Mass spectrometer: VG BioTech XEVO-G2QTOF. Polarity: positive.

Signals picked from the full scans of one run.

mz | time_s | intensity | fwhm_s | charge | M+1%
131.067 | 126 | 3.2e2 | 2 | - | -
128.951 | 126 | 2.5e2 | 3 | - | -
607.246 | 127 | 1.4e2 | 2 | - | -
135.067 | 127 | 1.3e2 | 1 | - | -
200.092 | 127 | 1.2e2 | 3 | - | -
476.114 | 127 | 1.1e2 | 4 | - | -
154.992 | 127 | 1.1e2 | 1 | - | -
103.075 | 127 | 1.6e2 | 1 | - | -
603.219 | 127 | 1.4e2 | 2 | - | -
113.965 | 127 | 1.3e2 | 2 | - | -
209.043 | 127 | 3.3e2 | 3 | - | -
113.058 | 127 | 2.0e2 | 2 | - | -
271.067 | 127 | 1.8e2 | 2 | - | -
158.068 | 127 | 1.1e2 | 4 | - | -
158.003 | 127 | 1.1e2 | 3 | - | -
352.234 | 127 | 4.5e2 | 2 | - | -
131.070 | 127 | 3.3e2 | 4 | - | -
286.142 | 127 | 3.2e2 | 3 | - | -
307.086 | 128 | 1.4e2 | 1 | - | -
311.125 | 128 | 3.6e2 | 3 | - | -
310.056 | 128 | 1.1e2 | 2 | - | -
150.073 | 128 | 2.3e2 | 5 | - | -
467.048 | 129 | 3.0e2 | 5 | 1 | 25
382.185 | 129 | 2.9e2 | 3 | - | -
412.067 | 129 | 1.4e2 | 5 | - | -
335.074 | 129 | 1.4e2 | 3 | - | -
111.044 | 129 | 1.3e2 | 2 | - | -
345.145 | 129 | 2.7e2 | 4 | - | -
382.195 | 129 | 1.7e2 | 6 | - | -
350.097 | 129 | 1.6e2 | 3 | - | -
179.034 | 129 | 1.3e2 | 6 | - | -
293.111 | 129 | 1.2e2 | 3 | - | -
345.139 | 130 | 2.5e2 | 2 | - | -
353.092 | 130 | 2.2e2 | 4 | - | -
128.953 | 130 | 1.7e2 | 4 | - | -
307.081 | 130 | 1.4e2 | 4 | - | -
426.034 | 130 | 1.2e2 | 5 | - | -
190.106 | 130 | 1.2e2 | 5 | - | -
127.070 | 130 | 4.2e2 | 5 | - | -
139.038 | 130 | 3.6e2 | 5 | - | -
166.082 | 130 | 3.3e2 | 3 | - | -
337.095 | 130 | 1.9e2 | 2 | - | -
443.168 | 130 | 1.4e2 | 6 | - | -
157.053 | 130 | 1.4e2 | 4 | - | -
175.061 | 130 | 1.2e2 | 5 | - | -
203.056 | 130 | 1.1e2 | 4 | - | -
186.959 | 132 | 2.2e2 | 5 | - | -
202.952 | 132 | 3.0e2 | 7 | - | -
171.994 | 132 | 2.4e2 | 6 | - | -
259.127 | 132 | 1.3e2 | 4 | - | -
380.150 | 133 | 1.3e2 | 4 | - | -
373.115 | 133 | 1.5e2 | 2 | - | -
258.135 | 134 | 2.5e2 | 2 | - | -
141.054 | 134 | 1.3e2 | 4 | - | -
181.047 | 134 | 1.2e2 | 8 | - | -
128.950 | 134 | 3.7e2 | 3 | - | -
250.127 | 134 | 1.9e2 | 4 | - | -
308.090 | 134 | 1.8e2 | 7 | - | -
157.049 | 134 | 1.7e2 | 9 | - | -
232.097 | 134 | 2.2e2 | 2 | - | -
276.055 | 134 | 2.1e2 | 4 | - | -
130.050 | 134 | 1.2e2 | 2 | - | -
160.097 | 134 | 1.1e2 | 5 | - | -
138.054 | 135 | 3.6e2 | 3 | - | -
209.094 | 135 | 3.5e2 | 1 | - | -
147.067 | 135 | 2.2e2 | 2 | - | -
380.143 | 135 | 1.6e2 | 4 | - | -
192.065 | 136 | 3.8e2 | 4 | - | -
169.979 | 136 | 2.0e2 | 5 | - | -
136.077 | 136 | 1.1e2 | 5 | - | -
171.030 | 136 | 1.1e2 | 4 | - | -
538.197 | 136 | 3.4e2 | 4 | - | -
103.054 | 136 | 3.3e2 | 4 | - | -
129.019 | 136 | 1.7e2 | 6 | - | -
121.064 | 137 | 4.4e2 | 2 | - | -
127.039 | 137 | 1.7e2 | 8 | - | -
138.090 | 137 | 3.9e2 | 3 | - | -
190.086 | 137 | 2.6e2 | 3 | - | -
245.059 | 137 | 1.9e2 | 2 | - | -
237.087 | 138 | 4.4e2 | 4 | - | -
361.137 | 138 | 3.0e2 | 2 | - | -
135.570 | 138 | 2.1e2 | 6 | - | -
156.100 | 138 | 1.4e2 | 4 | - | -
130.052 | 138 | 1.2e2 | 3 | - | -
148.062 | 139 | 2.3e2 | 5 | - | -
181.073 | 139 | 2.2e2 | 4 | - | -
358.086 | 141 | 1.9e2 | 4 | - | -
113.965 | 141 | 2.2e2 | 2 | - | -
188.037 | 141 | 1.9e2 | 4 | - | -
89.508 | 141 | 1.3e2 | 2 | - | -
227.104 | 141 | 4.4e2 | 2 | - | -
210.112 | 141 | 1.4e2 | 1 | - | -
154.989 | 141 | 1.2e2 | 3 | - | -
365.192 | 141 | 1.2e2 | 4 | - | -
278.610 | 141 | 3.5e2 | 3 | - | -
171.150 | 141 | 1.8e2 | 4 | - | -
227.100 | 142 | 2.5e2 | 1 | - | -
169.978 | 142 | 2.2e2 | 2 | - | -
418.174 | 142 | 1.8e2 | 2 | - | -
589.239 | 142 | 1.3e2 | 4 | - | -
384.121 | 142 | 1.1e2 | 1 | - | -
202.950 | 142 | 3.5e2 | 6 | - | -
111.020 | 142 | 3.0e2 | 6 | - | -
148.059 | 142 | 2.5e2 | 4 | - | -
182.985 | 142 | 2.1e2 | 2 | - | -
127.073 | 142 | 1.2e2 | 8 | - | -
359.086 | 142 | 1.8e2 | 2 | - | -
619.255 | 142 | 1.2e2 | 1 | - | -
382.186 | 142 | 3.4e2 | 3 | - | -
221.087 | 142 | 2.8e2 | 2 | - | -
120.078 | 142 | 4.3e2 | 2 | - | -
186.956 | 142 | 2.3e2 | 9 | - | -
171.991 | 142 | 1.8e2 | 10 | - | -
113.963 | 142 | 1.7e2 | 4 | - | -
182.082 | 142 | 1.6e2 | 1 | - | -
111.983 | 142 | 1.4e2 | 2 | - | -
338.186 | 142 | 1.2e2 | 1 | - | -
181.085 | 142 | 1.2e2 | 4 | - | -
113.059 | 142 | 1.2e2 | 4 | - | -
483.200 | 143 | 3.9e2 | 3 | - | -
139.003 | 143 | 1.3e2 | 2 | - | -
137.058 | 143 | 1.2e2 | 2 | - | -
359.096 | 143 | 2.3e2 | 2 | - | -
385.119 | 143 | 2.0e2 | 2 | - | -
385.108 | 143 | 1.8e2 | 2 | - | -
130.049 | 143 | 1.6e2 | 6 | - | -
128.951 | 143 | 2.8e2 | 3 | - | -
169.974 | 143 | 2.3e2 | 2 | - | -
158.003 | 143 | 1.6e2 | 7 | - | -
158.085 | 143 | 3.7e2 | 2 | - | -
418.167 | 143 | 1.8e2 | 3 | - | -
467.062 | 143 | 1.8e2 | 3 | - | -
169.048 | 143 | 1.6e2 | 4 | - | -
620.263 | 143 | 1.2e2 | 2 | - | -
419.129 | 143 | 1.1e2 | 1 | - | -
151.035 | 143 | 1.1e2 | 5 | - | -
193.071 | 144 | 3.1e2 | 8 | - | -
175.061 | 144 | 2.5e2 | 5 | - | -
411.071 | 144 | 2.0e2 | 5 | - | -
139.038 | 144 | 2.5e2 | 6 | - | -
279.135 | 144 | 2.0e2 | 3 | - | -
148.059 | 144 | 1.2e2 | 3 | - | -
184.094 | 144 | 2.0e2 | 3 | - | -
153.055 | 144 | 1.9e2 | 5 | - | -
371.094 | 144 | 1.8e2 | 1 | - | -
129.056 | 144 | 1.1e2 | 2 | - | -
221.097 | 145 | 2.4e2 | 3 | 2 | 37
112.079 | 145 | 1.3e2 | 3 | - | -
140.069 | 145 | 1.2e2 | 4 | - | -
346.035 | 145 | 1.1e2 | 3 | - | -
154.993 | 145 | 1.8e2 | 3 | - | -
141.956 | 146 | 2.3e2 | 6 | - | -
308.090 | 146 | 1.3e2 | 6 | - | -
202.100 | 146 | 1.7e2 | 2 | - | -
235.112 | 146 | 1.2e2 | 3 | - | -
157.048 | 146 | 2.8e2 | 6 | - | -
517.155 | 147 | 2.6e2 | 3 | - | -
467.051 | 147 | 1.8e2 | 3 | - | -
186.111 | 147 | 1.7e2 | 4 | - | -
517.168 | 147 | 1.7e2 | 3 | - | -
278.609 | 147 | 1.3e2 | 2 | - | -
517.146 | 147 | 3.0e2 | 3 | - | -
141.960 | 147 | 2.3e2 | 4 | - | -
155.031 | 147 | 1.5e2 | 5 | - | -
709.206 | 148 | 3.6e2 | 4 | - | -
129.019 | 148 | 1.6e2 | 6 | - | -
251.106 | 148 | 1.3e2 | 3 | - | -
199.987 | 148 | 1.3e2 | 4 | - | -
607.237 | 148 | 1.2e2 | 3 | - | -
709.198 | 148 | 3.7e2 | 4 | - | -
605.252 | 148 | 3.1e2 | 4 | - | -
112.075 | 148 | 2.2e2 | 4 | - | -
283.162 | 148 | 2.0e2 | 2 | - | -
727.208 | 148 | 2.0e2 | 2 | - | -
606.225 | 148 | 3.1e2 | 5 | - | -
371.100 | 148 | 2.0e2 | 5 | - | -
129.055 | 148 | 1.4e2 | 2 | - | -
355.090 | 149 | 2.5e2 | 3 | - | -
372.224 | 149 | 1.9e2 | 4 | - | -
107.048 | 149 | 1.2e2 | 4 | - | -
128.950 | 149 | 3.1e2 | 6 | - | -
954.353 | 150 | 2.7e2 | 3 | - | -
171.989 | 150 | 1.3e2 | 4 | - | -
219.049 | 151 | 2.6e2 | 3 | - | -
147.046 | 151 | 2.4e2 | 6 | - | -
646.257 | 151 | 1.9e2 | 2 | - | -
166.082 | 151 | 1.4e2 | 2 | - | -
169.977 | 151 | 2.6e2 | 5 | - | -
147.043 | 152 | 2.1e2 | 3 | - | -
955.332 | 152 | 1.2e2 | 3 | - | -
954.317 | 153 | 2.7e2 | 2 | - | -
955.356 | 153 | 2.4e2 | 2 | 1 | 28
454.186 | 153 | 2.1e2 | 2 | - | -
129.015 | 153 | 1.6e2 | 5 | - | -
112.015 | 153 | 1.4e2 | 1 | - | -
792.281 | 153 | 1.2e2 | 3 | - | -
207.047 | 153 | 4.3e2 | 4 | - | -
954.338 | 153 | 3.2e2 | 6 | - | -
137.061 | 153 | 2.4e2 | 2 | - | -
148.059 | 153 | 1.8e2 | 13 | - | -
